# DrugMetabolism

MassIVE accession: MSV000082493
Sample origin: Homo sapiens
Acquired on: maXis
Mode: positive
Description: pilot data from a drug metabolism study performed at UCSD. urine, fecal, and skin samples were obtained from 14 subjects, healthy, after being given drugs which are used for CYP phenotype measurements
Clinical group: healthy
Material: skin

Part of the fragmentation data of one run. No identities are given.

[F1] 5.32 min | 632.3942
<144.079, 7>
<145.099, 4>
<165.085, 5>
<166.089, 7>
<177.109, 6>
<188.105, 5>
<199.109, 3>
<243.153, 3>
<265.145, 4>
<276.157, 3>
<336.227, 4>
<377.216, 3>
<589.855, 3>
<610.018, 3>
<629.373, 3>
<629.443, 10>
<630.052, 3>
<630.414, 10>
<630.468, 7>
<630.503, 3>
<630.759, 5>
<632.393, 100>

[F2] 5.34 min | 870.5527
<89.054, 1>
<133.085, 2>
<144.075, 1>
<177.110, 1>
<210.116, 1>
<333.184, 1>
<866.600, 1>
<867.606, 1>
<868.079, 12>
<868.577, 12>
<868.872, 1>
<870.552, 100>

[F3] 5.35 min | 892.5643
<166.083, 2>
<232.124, 2>
<283.273, 1>
<322.754, 1>
<369.382, 2>
<370.386, 1>
<575.295, 3>
<615.447, 1>
<617.119, 1>
<639.420, 1>
<827.558, 1>
<843.243, 1>
<859.553, 2>
<860.036, 1>
<888.593, 2>
<888.644, 2>
<889.573, 3>
<889.621, 2>
<890.028, 3>
<890.090, 11>
<890.594, 14>
<892.564, 100>

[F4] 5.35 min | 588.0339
<85.097, 2>
<89.056, 4>
<124.079, 2>
<133.085, 2>
<144.077, 3>
<166.090, 3>
<175.099, 2>
<188.104, 3>
<222.138, 2>
<254.142, 2>
<263.206, 2>
<558.017, 4>
<581.044, 3>
<581.366, 2>
<585.373, 2>
<585.392, 2>
<585.429, 5>
<586.055, 2>
<586.384, 2>
<586.447, 3>
<588.032, 100>

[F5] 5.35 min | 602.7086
<89.053, 4>
<144.071, 4>
<166.088, 6>
<179.067, 6>
<188.101, 6>
<209.108, 3>
<210.121, 3>
<259.029, 4>
<315.106, 13>
<333.192, 3>
<365.138, 4>
<411.354, 7>
<499.250, 6>
<527.241, 16>
<545.247, 7>
<574.529, 3>
<588.032, 3>
<595.714, 5>
<599.411, 100>
<600.417, 64>
<600.830, 3>
<602.706, 90>

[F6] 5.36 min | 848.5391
<89.056, 1>
<133.085, 1>
<144.076, 1>
<166.089, 1>
<177.109, 1>
<210.115, 1>
<265.164, 1>
<837.540, 1>
<838.052, 1>
<845.549, 1>
<846.061, 11>
<846.562, 10>
<848.538, 100>

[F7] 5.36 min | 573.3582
<89.056, 5>
<133.085, 4>
<144.077, 4>
<166.087, 6>
<177.108, 4>
<185.113, 3>
<210.115, 3>
<214.135, 3>
<221.140, 3>
<244.156, 2>
<254.143, 4>
<273.703, 2>
<295.235, 2>
<309.275, 2>
<407.334, 2>
<445.278, 2>
<467.939, 2>
<566.690, 2>
<570.414, 10>
<571.294, 2>
<571.383, 13>
<573.356, 100>

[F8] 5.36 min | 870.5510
<87.040, 3>
<89.056, 4>
<171.140, 3>
<176.102, 2>
<177.110, 2>
<199.131, 2>
<232.132, 3>
<264.260, 3>
<493.311, 2>
<555.312, 3>
<826.513, 2>
<827.018, 3>
<827.531, 2>
<827.918, 2>
<839.037, 3>
<859.557, 2>
<867.531, 7>
<868.075, 9>
<868.492, 3>
<868.570, 16>
<869.020, 3>
<870.551, 100>

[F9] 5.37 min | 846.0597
<85.095, 17>
<87.039, 10>
<133.082, 51>
<166.088, 20>
<210.115, 13>
<221.135, 9>
<225.251, 10>
<232.139, 11>
<254.136, 11>
<283.262, 21>
<413.377, 10>
<459.295, 10>
<529.403, 10>
<805.027, 11>
<816.023, 10>
<842.005, 13>
<842.567, 15>
<843.522, 11>
<843.571, 22>
<843.618, 14>
<844.540, 13>
<846.063, 100>

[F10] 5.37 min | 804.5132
<89.055, 1>
<133.085, 1>
<166.090, 1>
<177.111, 1>
<221.143, 1>
<243.151, 1>
<793.520, 1>
<794.018, 1>
<801.483, 1>
<802.033, 11>
<802.537, 10>
<804.513, 100>

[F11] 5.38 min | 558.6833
<89.054, 5>
<97.095, 3>
<111.113, 3>
<133.087, 4>
<144.073, 3>
<145.100, 3>
<146.098, 4>
<163.113, 4>
<166.086, 5>
<175.134, 4>
<177.114, 5>
<188.098, 6>
<267.153, 5>
<300.752, 2>
<377.216, 2>
<443.361, 3>
<541.411, 3>
<551.700, 3>
<555.381, 9>
<556.389, 8>
<556.429, 3>
<558.682, 100>

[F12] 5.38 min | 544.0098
<89.053, 3>
<102.062, 3>
<133.084, 6>
<144.076, 4>
<146.090, 2>
<166.089, 6>
<177.109, 2>
<188.098, 3>
<210.116, 2>
<254.138, 3>
<421.247, 1>
<510.427, 2>
<525.290, 2>
<528.421, 2>
<538.493, 1>
<541.406, 6>
<542.004, 2>
<542.350, 2>
<542.410, 2>
<544.004, 100>

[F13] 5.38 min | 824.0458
<89.056, 16>
<133.081, 16>
<144.078, 11>
<166.088, 23>
<177.112, 22>
<188.100, 22>
<210.115, 15>
<232.132, 13>
<313.303, 10>
<344.765, 12>
<782.496, 21>
<783.502, 10>
<793.521, 23>
<794.045, 13>
<815.543, 10>
<816.036, 15>
<816.549, 10>
<820.553, 17>
<821.524, 13>
<821.567, 23>
<822.072, 19>
<824.051, 100>

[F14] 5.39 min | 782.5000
<89.054, 1>
<133.082, 1>
<166.087, 1>
<177.112, 1>
<221.137, 1>
<333.188, 1>
<749.987, 1>
<771.512, 1>
<772.011, 1>
<780.022, 11>
<780.523, 10>
<782.500, 100>

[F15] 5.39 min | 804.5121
<89.055, 1>
<133.085, 2>
<144.072, 1>
<166.088, 1>
<188.099, 1>
<210.115, 1>
<221.133, 1>
<232.126, 1>
<365.128, 1>
<760.477, 1>
<771.504, 1>
<772.502, 1>
<793.521, 1>
<793.568, 1>
<794.022, 1>
<800.550, 1>
<801.520, 1>
<801.585, 1>
<802.034, 10>
<802.529, 6>
<802.970, 1>
<804.511, 100>

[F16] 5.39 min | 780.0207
<85.097, 6>
<89.055, 10>
<117.088, 4>
<133.083, 22>
<144.072, 8>
<166.089, 17>
<177.110, 20>
<188.103, 6>
<210.115, 13>
<221.134, 11>
<232.127, 7>
<313.309, 4>
<344.758, 5>
<745.448, 4>
<771.500, 8>
<772.003, 10>
<772.501, 4>
<776.499, 7>
<777.492, 9>
<777.539, 9>
<778.060, 7>
<780.025, 100>

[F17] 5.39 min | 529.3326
<89.059, 3>
<133.086, 4>
<144.076, 5>
<188.099, 3>
<207.067, 6>
<223.061, 5>
<232.132, 3>
<251.056, 24>
<269.064, 6>
<279.125, 3>
<297.134, 3>
<325.128, 15>
<377.206, 2>
<381.193, 7>
<425.256, 3>
<509.403, 3>
<513.372, 4>
<526.377, 4>
<526.430, 3>
<527.328, 8>
<527.385, 6>
<529.331, 100>

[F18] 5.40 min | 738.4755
<89.054, 2>
<133.084, 3>
<166.088, 1>
<177.111, 3>
<188.103, 1>
<265.165, 1>
<377.213, 1>
<727.480, 1>
<735.512, 1>
<735.996, 7>
<736.396, 1>
<736.498, 6>
<738.474, 100>

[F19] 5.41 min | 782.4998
<89.056, 1>
<133.082, 3>
<144.075, 1>
<166.089, 2>
<177.111, 2>
<188.100, 2>
<210.116, 2>
<232.129, 2>
<298.167, 1>
<377.213, 1>
<388.714, 1>
<738.474, 2>
<738.972, 1>
<749.496, 1>
<750.510, 1>
<772.026, 1>
<778.536, 1>
<779.485, 1>
<779.548, 7>
<780.020, 12>
<780.527, 9>
<782.499, 100>

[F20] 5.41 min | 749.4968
<85.095, 9>
<89.057, 32>
<133.082, 34>
<166.088, 12>
<217.102, 10>
<221.135, 12>
<232.128, 17>
<267.209, 9>
<322.242, 11>
<366.271, 11>
<377.221, 14>
<637.388, 11>
<637.877, 10>
<716.458, 22>
<716.964, 15>
<717.960, 10>
<746.463, 100>
<746.957, 59>
<747.456, 53>
<747.517, 20>
<747.952, 23>
<749.494, 44>

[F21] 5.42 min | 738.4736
<89.055, 2>
<133.084, 2>
<144.075, 1>
<166.090, 1>
<177.111, 1>
<188.101, 1>
<727.487, 1>
<727.981, 1>
<728.485, 1>
<735.521, 1>
<735.997, 11>
<736.501, 8>
<738.474, 100>

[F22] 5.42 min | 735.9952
<89.057, 13>
<133.083, 28>
<144.074, 7>
<166.089, 13>
<177.110, 23>
<188.100, 12>
<210.114, 9>
<221.138, 6>
<232.126, 9>
<254.140, 16>
<313.314, 7>
<333.183, 7>
<357.336, 7>
<377.214, 7>
<419.221, 6>
<706.475, 9>
<727.980, 12>
<728.489, 6>
<733.471, 11>
<733.508, 13>
<734.462, 6>
<735.995, 100>

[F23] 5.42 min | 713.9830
<89.055, 19>
<124.079, 4>
<133.084, 17>
<134.086, 6>
<144.077, 9>
<166.087, 11>
<177.110, 16>
<188.102, 9>
<210.115, 6>
<221.137, 9>
<232.129, 7>
<254.143, 4>
<300.221, 4>
<313.307, 4>
<322.242, 5>
<357.337, 4>
<705.474, 7>
<705.964, 7>
<711.499, 13>
<712.006, 5>
<713.982, 100>

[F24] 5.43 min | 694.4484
<89.055, 1>
<133.083, 2>
<155.098, 1>
<177.111, 2>
<221.137, 1>
<243.150, 1>
<683.454, 2>
<683.958, 1>
<691.494, 1>
<691.970, 10>
<692.472, 7>
<694.448, 100>

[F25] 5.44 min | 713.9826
<89.055, 18>
<133.082, 33>
<144.075, 11>
<166.088, 18>
<177.112, 29>
<188.104, 13>
<210.117, 16>
<221.133, 11>
<254.142, 13>
<260.234, 9>
<276.155, 16>
<333.196, 9>
<339.324, 12>
<377.217, 9>
<419.226, 10>
<672.432, 10>
<683.457, 15>
<705.472, 16>
<705.958, 12>
<706.468, 18>
<711.526, 23>
<713.984, 100>

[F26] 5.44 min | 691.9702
<89.055, 14>
<117.089, 6>
<133.084, 17>
<144.075, 5>
<166.089, 13>
<177.111, 16>
<188.101, 9>
<210.116, 11>
<221.138, 10>
<232.130, 7>
<265.163, 5>
<313.314, 7>
<322.237, 6>
<333.189, 4>
<366.269, 6>
<582.346, 5>
<683.458, 15>
<683.960, 12>
<684.455, 5>
<689.486, 13>
<690.443, 5>
<691.967, 100>

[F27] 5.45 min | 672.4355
<89.055, 1>
<133.084, 2>
<177.111, 1>
<188.102, 1>
<221.139, 1>
<232.129, 1>
<661.441, 2>
<661.944, 1>
<669.524, 1>
<669.956, 8>
<670.458, 5>
<672.434, 100>

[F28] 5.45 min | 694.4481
<89.056, 2>
<133.082, 2>
<166.088, 1>
<177.111, 2>
<188.102, 1>
<221.135, 1>
<232.134, 1>
<298.169, 1>
<300.232, 1>
<377.216, 1>
<661.444, 1>
<661.944, 1>
<683.454, 1>
<683.957, 1>
<691.496, 10>
<691.970, 9>
<692.482, 8>
<692.603, 1>
<694.447, 100>

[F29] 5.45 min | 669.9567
<89.055, 20>
<133.083, 29>
<144.076, 6>
<166.089, 14>
<177.110, 24>
<188.101, 7>
<199.123, 5>
<210.115, 6>
<221.138, 8>
<232.128, 5>
<254.141, 10>
<265.164, 5>
<276.153, 7>
<333.190, 5>
<357.338, 6>
<549.320, 5>
<639.429, 7>
<661.444, 17>
<661.944, 13>
<662.447, 5>
<667.478, 10>
<669.956, 100>

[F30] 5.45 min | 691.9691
<85.097, 11>
<89.055, 21>
<117.086, 15>
<133.084, 34>
<166.090, 23>
<177.112, 22>
<188.101, 16>
<254.142, 23>
<313.314, 12>
<320.176, 11>
<549.315, 13>
<650.423, 17>
<659.473, 10>
<661.451, 16>
<661.945, 25>
<662.433, 10>
<683.452, 15>
<683.959, 24>
<684.454, 14>
<689.461, 25>
<689.502, 17>
<691.970, 100>

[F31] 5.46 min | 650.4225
<89.055, 2>
<133.083, 2>
<144.076, 1>
<166.088, 1>
<177.111, 2>
<210.115, 1>
<232.128, 1>
<337.107, 1>
<639.432, 2>
<639.933, 1>
<640.435, 1>
<647.470, 4>
<647.944, 7>
<648.449, 7>
<650.421, 100>

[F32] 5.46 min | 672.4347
<89.056, 1>
<133.082, 2>
<144.075, 1>
<166.089, 1>
<177.109, 1>
<221.139, 1>
<232.128, 1>
<300.229, 1>
<333.185, 1>
<377.214, 1>
<639.429, 1>
<639.931, 1>
<661.439, 1>
<661.954, 1>
<669.465, 1>
<669.520, 2>
<669.958, 6>
<670.459, 5>
<672.434, 100>

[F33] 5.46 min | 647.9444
<89.056, 19>
<97.100, 5>
<133.082, 20>
<144.073, 4>
<166.091, 11>
<177.112, 23>
<188.105, 4>
<210.113, 5>
<221.137, 9>
<232.132, 5>
<254.144, 7>
<276.156, 5>
<322.238, 4>
<337.106, 10>
<344.757, 5>
<377.215, 8>
<639.431, 21>
<639.932, 14>
<644.473, 4>
<645.414, 5>
<645.456, 6>
<647.943, 100>

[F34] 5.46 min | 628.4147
<89.055, 2>
<133.084, 3>
<144.075, 1>
<155.097, 1>
<166.090, 1>
<177.110, 2>
<188.102, 1>
<199.125, 1>
<221.137, 1>
<232.130, 1>
<617.416, 1>
<617.921, 1>
<625.926, 4>
<626.431, 4>
<628.408, 100>

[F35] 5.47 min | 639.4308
<85.097, 18>
<89.054, 86>
<133.084, 79>
<144.074, 35>
<166.089, 38>
<177.110, 58>
<188.102, 56>
<199.125, 15>
<210.118, 42>
<221.135, 23>
<232.128, 27>
<254.142, 34>
<276.155, 15>
<298.171, 23>
<313.309, 18>
<322.239, 31>
<344.750, 18>
<527.303, 26>
<636.398, 100>
<636.895, 75>
<637.396, 52>
<639.432, 53>

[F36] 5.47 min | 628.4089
<89.055, 1>
<133.083, 2>
<144.076, 1>
<166.088, 1>
<177.110, 1>
<188.103, 1>
<210.115, 1>
<221.137, 1>
<505.288, 1>
<617.418, 1>
<617.922, 1>
<618.427, 1>
<625.932, 6>
<626.434, 4>
<628.409, 100>

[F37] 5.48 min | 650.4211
<85.096, 1>
<89.056, 1>
<133.083, 2>
<144.074, 1>
<166.092, 1>
<177.110, 1>
<221.137, 2>
<254.140, 1>
<276.156, 1>
<322.243, 1>
<337.106, 3>
<338.105, 1>
<366.272, 1>
<421.242, 1>
<617.414, 1>
<639.429, 1>
<639.925, 1>
<647.347, 1>
<647.468, 11>
<647.943, 4>
<648.459, 8>
<650.422, 100>

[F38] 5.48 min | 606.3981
<89.055, 2>
<124.076, 1>
<133.084, 3>
<144.076, 1>
<155.096, 1>
<166.088, 1>
<177.111, 2>
<188.102, 1>
<199.126, 1>
<221.135, 1>
<232.130, 1>
<265.162, 1>
<595.406, 1>
<595.897, 1>
<603.314, 1>
<603.445, 12>
<603.915, 4>
<604.439, 5>
<606.395, 100>

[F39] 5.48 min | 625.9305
<89.056, 6>
<133.083, 8>
<144.075, 3>
<166.089, 5>
<177.112, 5>
<188.103, 4>
<210.117, 4>
<232.129, 2>
<254.147, 2>
<322.239, 4>
<366.267, 2>
<377.217, 2>
<540.005, 5>
<541.015, 2>
<617.421, 8>
<617.924, 6>
<618.417, 2>
<622.029, 36>
<623.031, 100>
<623.453, 2>
<624.032, 20>
<625.931, 21>

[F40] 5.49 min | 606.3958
<89.056, 1>
<133.083, 2>
<144.074, 1>
<166.088, 1>
<177.110, 1>
<188.103, 1>
<210.118, 1>
<232.129, 1>
<254.141, 1>
<483.281, 1>
<595.405, 2>
<595.909, 1>
<596.410, 1>
<603.314, 1>
<603.443, 6>
<603.919, 4>
<604.420, 4>
<606.395, 100>

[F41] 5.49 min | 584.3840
<89.056, 3>
<133.083, 3>
<144.075, 1>
<155.097, 1>
<166.089, 1>
<177.112, 3>
<199.126, 1>
<210.115, 1>
<221.137, 1>
<461.269, 1>
<501.379, 1>
<502.380, 1>
<573.396, 2>
<573.895, 1>
<581.908, 2>
<582.405, 1>
<584.383, 100>

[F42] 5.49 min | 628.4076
<117.086, 1>
<133.084, 2>
<144.076, 1>
<177.113, 1>
<188.103, 1>
<254.147, 1>
<276.150, 1>
<277.217, 1>
<313.309, 1>
<322.238, 1>
<357.342, 1>
<421.246, 1>
<483.279, 1>
<545.407, 2>
<584.383, 2>
<595.406, 2>
<617.415, 1>
<625.414, 1>
<625.929, 3>
<626.426, 3>
<626.737, 1>
<628.407, 100>

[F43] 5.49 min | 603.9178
<89.056, 43>
<97.097, 14>
<133.083, 45>
<144.073, 17>
<166.090, 16>
<177.111, 24>
<185.116, 12>
<188.101, 19>
<199.123, 14>
<210.114, 21>
<221.135, 22>
<232.128, 14>
<276.156, 16>
<313.309, 14>
<333.183, 10>
<483.280, 21>
<595.407, 58>
<595.908, 40>
<596.422, 15>
<601.414, 11>
<602.403, 12>
<603.918, 100>

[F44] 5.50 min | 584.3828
<89.056, 1>
<133.083, 2>
<144.076, 1>
<166.087, 1>
<177.109, 1>
<188.103, 1>
<210.118, 1>
<232.130, 1>
<254.144, 1>
<276.154, 1>
<501.375, 2>
<573.392, 2>
<573.894, 1>
<574.391, 1>
<581.904, 3>
<582.408, 2>
<584.382, 100>

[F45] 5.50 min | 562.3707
<89.056, 2>
<133.084, 2>
<155.097, 1>
<166.090, 1>
<177.110, 2>
<188.101, 1>
<199.123, 1>
<207.134, 3>
<221.138, 1>
<251.127, 1>
<254.144, 1>
<265.166, 1>
<267.156, 1>
<298.140, 1>
<439.246, 1>
<551.379, 1>
<551.878, 1>
<559.420, 5>
<559.891, 2>
<560.413, 2>
<562.369, 100>

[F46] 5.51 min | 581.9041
<89.056, 59>
<133.083, 45>
<144.075, 27>
<166.089, 31>
<177.112, 35>
<188.100, 31>
<210.115, 21>
<254.143, 18>
<269.284, 17>
<333.185, 18>
<344.255, 23>
<366.266, 20>
<461.268, 22>
<461.770, 15>
<501.381, 71>
<502.383, 25>
<573.391, 57>
<573.894, 48>
<574.401, 21>
<579.390, 35>
<580.384, 23>
<581.906, 100>

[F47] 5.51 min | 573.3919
<89.055, 33>
<133.083, 100>
<144.073, 50>
<155.095, 15>
<166.088, 42>
<177.110, 58>
<188.104, 43>
<210.115, 64>
<221.139, 35>
<232.132, 20>
<254.147, 35>
<265.166, 18>
<344.757, 17>
<377.210, 23>
<421.234, 21>
<461.263, 15>
<570.355, 63>
<570.407, 96>
<571.375, 52>
<571.403, 51>
<571.850, 22>
<573.393, 26>

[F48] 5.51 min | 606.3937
<89.056, 4>
<90.060, 1>
<133.087, 1>
<139.146, 1>
<188.104, 3>
<210.115, 1>
<232.131, 3>
<254.142, 2>
<309.279, 7>
<310.281, 2>
<313.309, 2>
<421.237, 1>
<483.371, 2>
<591.449, 2>
<595.408, 2>
<603.314, 50>
<603.386, 4>
<603.446, 3>
<603.905, 2>
<604.319, 20>
<604.418, 5>
<606.395, 100>

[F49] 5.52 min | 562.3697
<89.055, 2>
<133.084, 2>
<144.075, 1>
<166.087, 1>
<177.109, 1>
<188.104, 1>
<207.135, 2>
<210.118, 1>
<249.145, 1>
<254.144, 1>
<265.254, 1>
<266.148, 1>
<267.154, 1>
<298.136, 1>
<309.283, 1>
<439.253, 1>
<551.377, 1>
<551.879, 1>
<559.419, 1>
<559.890, 3>
<560.393, 3>
<562.370, 100>

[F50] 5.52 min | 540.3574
<85.097, 1>
<89.055, 2>
<133.083, 2>
<155.099, 1>
<166.087, 1>
<177.109, 2>
<199.123, 1>
<210.115, 1>
<221.138, 2>
<232.128, 1>
<254.144, 1>
<344.253, 1>
<417.238, 1>
<529.365, 1>
<529.863, 1>
<537.881, 1>
<538.376, 2>
<540.356, 100>

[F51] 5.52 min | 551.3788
<85.096, 23>
<89.056, 74>
<107.065, 18>
<111.113, 25>
<133.084, 100>
<144.074, 24>
<177.106, 28>
<188.102, 15>
<210.119, 32>
<232.130, 38>
<254.142, 24>
<276.155, 19>
<309.278, 37>
<310.284, 40>
<322.241, 29>
<377.212, 19>
<439.263, 16>
<548.348, 29>
<548.839, 23>
<549.312, 21>
<549.374, 87>
<551.379, 49>

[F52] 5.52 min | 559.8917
<89.053, 59>
<133.084, 58>
<144.074, 53>
<165.085, 32>
<166.093, 37>
<177.109, 100>
<188.103, 49>
<207.134, 65>
<210.118, 56>
<254.140, 49>
<266.147, 39>
<267.160, 35>
<298.136, 40>
<300.230, 38>
<309.272, 39>
<417.738, 32>
<439.260, 34>
<529.366, 40>
<529.862, 34>
<551.381, 87>
<551.879, 78>
<557.407, 45>

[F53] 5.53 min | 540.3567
<89.054, 2>
<133.083, 2>
<144.075, 1>
<166.088, 1>
<177.111, 1>
<188.101, 1>
<210.116, 1>
<221.136, 1>
<232.127, 1>
<276.158, 1>
<333.188, 1>
<417.241, 1>
<529.359, 1>
<529.866, 1>
<537.874, 1>
<538.380, 1>
<540.357, 100>

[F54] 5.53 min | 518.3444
<89.055, 4>
<102.065, 1>
<133.083, 3>
<144.076, 1>
<155.097, 1>
<166.092, 1>
<177.111, 2>
<199.125, 1>
<221.141, 1>
<232.128, 1>
<265.163, 1>
<309.281, 1>
<395.229, 1>
<507.347, 1>
<507.852, 1>
<515.351, 1>
<515.393, 1>
<516.364, 1>
<516.396, 1>
<518.344, 100>

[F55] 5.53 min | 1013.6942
<1009.740, 3>
<1010.732, 1>
<1011.749, 1>
<1013.693, 100>

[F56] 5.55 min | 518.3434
<89.056, 2>
<133.084, 2>
<144.076, 1>
<155.097, 1>
<166.088, 1>
<188.102, 1>
<199.123, 1>
<210.113, 1>
<254.135, 1>
<309.277, 1>
<395.223, 1>
<395.731, 1>
<507.352, 2>
<507.854, 1>
<508.359, 1>
<515.871, 1>
<516.357, 1>
<518.343, 100>

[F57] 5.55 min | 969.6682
<133.083, 1>
<948.685, 1>
<965.716, 3>
<966.715, 1>
<967.727, 1>
<969.668, 100>

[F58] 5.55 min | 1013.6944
<925.632, 1>
<1009.737, 4>
<1010.728, 2>
<1011.617, 1>
<1011.709, 1>
<1013.694, 100>

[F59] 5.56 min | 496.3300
<89.054, 1>
<133.082, 1>
<144.074, 1>
<146.093, 1>
<155.102, 1>
<166.089, 1>
<177.113, 2>
<188.126, 1>
<221.133, 1>
<322.246, 1>
<373.212, 1>
<374.224, 1>
<377.209, 1>
<381.269, 1>
<440.320, 1>
<442.221, 1>
<485.340, 1>
<486.848, 1>
<493.347, 1>
<494.331, 1>
<494.568, 1>
<496.331, 100>

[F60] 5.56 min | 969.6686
<965.716, 3>
<966.724, 2>
<967.695, 1>
<969.669, 100>

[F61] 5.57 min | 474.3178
<80.050, 1>
<85.098, 1>
<89.054, 2>
<102.066, 1>
<133.082, 2>
<155.101, 1>
<177.112, 2>
<217.141, 1>
<251.049, 2>
<307.108, 4>
<308.112, 1>
<313.272, 1>
<351.203, 1>
<363.172, 12>
<364.175, 2>
<419.234, 5>
<420.237, 1>
<453.330, 1>
<455.374, 2>
<456.382, 1>
<471.347, 1>
<474.318, 100>

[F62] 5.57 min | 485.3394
<89.055, 29>
<95.078, 9>
<131.071, 8>
<133.083, 59>
<144.072, 30>
<146.092, 10>
<166.089, 20>
<173.074, 11>
<188.102, 21>
<202.125, 9>
<203.171, 13>
<221.141, 8>
<298.168, 10>
<362.209, 9>
<411.318, 10>
<463.249, 10>
<464.383, 10>
<469.381, 9>
<482.352, 36>
<483.287, 10>
<483.346, 36>
<483.382, 100>

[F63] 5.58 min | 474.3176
<85.098, 1>
<89.055, 3>
<125.132, 1>
<137.129, 1>
<177.112, 2>
<217.141, 2>
<232.131, 1>
<251.048, 5>
<252.047, 1>
<267.102, 1>
<307.108, 7>
<308.115, 2>
<313.276, 1>
<314.278, 1>
<363.171, 22>
<364.174, 5>
<365.180, 1>
<419.235, 10>
<420.242, 3>
<455.370, 5>
<456.383, 2>
<474.317, 100>
